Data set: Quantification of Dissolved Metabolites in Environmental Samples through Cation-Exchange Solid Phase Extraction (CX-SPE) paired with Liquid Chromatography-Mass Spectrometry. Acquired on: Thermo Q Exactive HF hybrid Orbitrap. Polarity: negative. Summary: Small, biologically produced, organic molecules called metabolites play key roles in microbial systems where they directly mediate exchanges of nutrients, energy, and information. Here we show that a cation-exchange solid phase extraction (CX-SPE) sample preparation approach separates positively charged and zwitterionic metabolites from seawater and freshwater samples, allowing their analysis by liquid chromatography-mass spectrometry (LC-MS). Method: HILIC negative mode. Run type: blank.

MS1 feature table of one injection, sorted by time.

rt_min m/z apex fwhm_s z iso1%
1.92 155.035 8.3e4 19 - -
1.92 79.029 8.3e4 19 - -
1.92 174.067 8.0e4 13 - -
1.92 300.182 8.0e4 6 - -
1.92 117.045 7.5e4 17 - -
1.92 188.035 6.4e4 6 - -
1.92 84.044 5.4e4 21 - -
1.92 126.055 4.4e4 6 - -
1.92 218.105 4.2e4 6 - -
1.93 228.161 1.6e5 8 - -
1.93 148.062 1.2e5 6 - -
1.93 115.029 9.7e4 19 - -
1.93 210.070 7.7e4 7 - -
1.93 227.105 6.2e4 15 - -
1.93 136.991 5.3e4 8 - -
1.93 420.171 5.3e4 8 - -
1.93 223.073 5.3e4 8 - -
1.93 123.019 5.0e4 12 - -
1.93 190.014 4.9e4 4 - -
1.95 217.042 1.4e5 6 - -
1.95 141.091 1.4e5 13 - -
1.95 179.107 1.2e5 6 - -
1.95 167.118 9.1e4 6 - -
1.95 141.017 8.7e4 4 - -
1.95 285.208 7.6e4 6 - -
1.95 208.935 7.5e4 19 - -
1.95 269.013 7.5e4 4 - -
1.95 281.161 7.0e4 6 - -
1.95 151.076 7.0e4 16 - -
1.95 170.004 4.7e4 6 - -
1.97 154.087 3.2e5 8 - -
1.97 155.071 2.3e5 7 - -
1.97 200.986 1.8e5 8 - -
1.97 146.024 1.6e5 14 - -
1.97 211.007 1.6e5 6 - -
1.97 142.099 1.5e5 8 - -
1.97 182.046 1.5e5 8 - -
1.97 199.061 1.2e5 11 - -
1.97 420.141 9.1e4 9 - -
1.97 95.975 7.9e4 45 - -
1.97 296.143 5.6e4 16 - -
1.97 180.074 4.9e4 8 - -
1.98 269.083 2.2e5 7 - -
1.98 122.024 1.7e5 8 - -
1.98 167.053 1.4e5 10 - -
1.98 227.222 6.1e4 9 - -
1.98 465.138 4.5e4 10 - -
1.98 109.941 4.1e4 6 - -
2.00 111.019 1.4e5 17 - -
2.00 92.026 1.4e5 6 - -
2.00 134.071 1.1e5 6 - -
2.00 148.070 9.4e4 12 - -
2.00 225.077 7.0e4 37 - -
2.00 198.954 5.7e4 19 - -
2.01 149.076 2.7e5 5 - -
2.01 237.077 1.4e5 7 - -
2.01 260.982 8.2e4 5 - -
2.01 169.014 7.2e4 6 - -
2.01 117.034 7.1e4 11 - -
2.01 88.039 4.6e4 22 - -
2.03 410.096 2.7e5 6 - -
2.03 220.989 2.1e5 6 - -
2.03 149.024 2.0e5 6 - -
2.03 155.988 1.9e5 6 - -
2.03 61.116 1.9e5 11 - -
2.03 189.113 1.2e5 6 - -
2.03 306.086 1.1e5 5 - -
2.03 457.076 1.0e5 4 - -
2.03 388.052 8.9e4 6 - -
2.03 372.973 7.3e4 6 - -
2.03 306.076 7.0e4 5 - -
2.03 281.249 6.7e4 31 - -
2.03 170.082 6.4e4 14 - -
2.03 136.040 6.1e4 6 - -
2.03 283.985 5.7e4 6 - -
2.03 189.019 4.5e4 5 - -
2.04 129.055 3.4e5 6 - -
2.04 168.030 2.7e5 6 - -
2.04 69.008 1.2e5 11 - -
2.04 98.035 1.0e5 8 - -
2.04 76.987 1.0e5 19 - -
2.04 174.078 1.0e5 7 - -
2.04 158.047 8.6e4 10 - -
2.04 150.049 6.9e4 7 - -
2.04 147.031 5.8e4 10 - -
2.04 259.098 5.7e4 6 - -
2.04 144.975 5.6e4 33 - -
2.06 179.035 1.4e5 6 - -
2.06 61.027 8.2e4 16 - -
2.06 119.034 7.1e4 6 - -
2.06 421.170 5.0e4 19 - -
2.06 312.052 4.6e4 9 - -
2.07 212.020 3.3e5 6 - -
2.07 139.016 3.1e5 5 - -
2.07 199.098 1.8e5 9 - -
2.07 148.062 1.1e5 4 - -
2.07 150.001 8.5e4 9 - -
2.07 158.072 8.4e4 18 - -
2.07 152.046 8.4e4 12 - -
2.07 176.083 8.3e4 10 - -
2.07 230.105 7.1e4 17 - -
2.07 274.109 6.9e4 19 - -
2.07 211.074 6.8e4 5 - -
2.07 93.045 6.4e4 20 - -
2.07 139.050 6.2e4 6 - -
2.07 200.057 5.8e4 11 - -
2.09 193.018 2.6e5 6 - -
2.09 197.006 1.7e5 8 - -
2.09 182.013 1.6e5 5 - -
2.09 202.074 1.4e5 8 - -
2.09 542.717 9.7e4 5 - -
2.09 155.017 8.3e4 7 - -
2.09 112.039 7.4e4 8 - -
2.09 158.126 5.4e4 17 - -
2.09 241.072 4.9e4 15 - -
2.10 125.006 1.3e5 8 - -
2.10 204.066 1.1e5 8 - -
2.10 145.029 8.6e4 5 - -
2.10 227.219 7.6e4 15 - -
2.10 165.041 5.1e4 25 - -
2.12 169.066 1.2e5 5 - -
2.12 182.020 1.0e5 5 - -
2.12 304.065 9.0e4 6 - -
2.12 229.063 8.5e4 44 - -
2.12 172.991 8.1e4 6 - -
2.12 76.003 5.4e4 7 - -
2.12 227.002 4.3e4 6 - -
2.13 131.071 3.0e5 6 - -
2.13 133.065 2.9e5 6 - -
2.13 214.145 1.7e5 6 - -
2.13 147.044 9.5e4 14 - -
2.13 165.963 8.0e4 6 - -
2.13 229.018 7.9e4 13 - -
2.13 94.040 7.2e4 19 - -
2.13 269.104 5.1e4 10 - -
2.13 201.089 4.5e4 7 - -
2.13 211.277 4.2e4 7 - -
2.15 196.007 3.0e5 6 - -
2.15 119.049 2.3e5 5 - -
2.15 219.057 1.7e5 8 2 45
2.15 228.034 9.1e4 6 - -
2.15 126.904 5.1e4 33 - -
2.15 250.019 5.1e4 5 - -
2.17 196.025 2.7e5 6 - -
2.17 210.041 2.5e5 15 1 18
2.17 185.991 2.4e5 7 - -
2.17 154.014 2.0e5 9 - -
2.17 61.998 1.0e5 12 - -
2.17 396.080 1.0e5 5 - -
2.17 137.060 8.2e4 12 - -
2.17 196.991 7.1e4 6 - -
2.17 107.049 6.9e4 8 - -
2.17 336.402 6.6e4 6 - -
2.17 99.055 6.3e4 40 - -
2.17 358.958 5.6e4 5 - -
2.17 269.970 5.6e4 6 - -
2.17 110.939 5.1e4 40 - -
2.17 61.005 4.4e4 14 - -
2.18 135.091 3.5e5 7 - -
2.18 151.039 2.0e5 10 - -
2.18 271.192 1.4e5 7 - -
2.18 121.065 8.1e4 9 - -
2.18 235.061 7.1e4 12 - -
2.18 135.593 7.0e4 6 - -
2.18 151.092 6.7e4 6 - -
2.18 117.928 4.8e4 8 - -
2.20 127.076 1.5e5 9 - -
2.20 211.007 1.5e5 5 - -
2.20 110.024 1.4e5 13 - -
2.20 227.213 7.2e4 13 - -
2.20 120.045 6.8e4 12 - -
2.20 111.008 4.5e4 47 - -
2.20 275.093 4.5e4 29 - -
2.21 140.071 1.4e5 21 - -
2.21 100.960 8.5e4 14 - -
2.21 122.060 6.7e4 13 - -
2.23 137.076 3.5e5 4 - -
2.23 115.039 1.7e5 6 - -
2.23 92.021 1.2e5 5 - -
2.23 218.547 1.2e5 4 - -
2.23 93.018 1.2e5 5 - -
2.23 225.161 1.0e5 7 - -
2.23 174.970 9.5e4 6 - -
2.23 176.071 5.6e4 11 - -
2.23 240.034 5.3e4 4 - -
2.24 224.015 3.0e5 6 - -
2.24 74.990 2.9e5 5 - -
2.24 185.082 2.3e5 8 - -
2.24 119.049 2.1e5 6 - -
2.24 166.081 1.9e5 4 - -
2.24 236.093 1.8e5 5 - -
2.24 201.113 1.7e5 6 - -
2.24 152.071 9.9e4 27 - -
2.24 192.043 8.1e4 6 - -
2.24 229.051 7.4e4 5 - -
2.24 250.073 7.2e4 7 - -
2.24 151.076 6.3e4 10 - -
2.24 115.998 5.8e4 5 - -
2.24 181.086 5.4e4 15 - -
2.24 109.029 4.9e4 16 - -
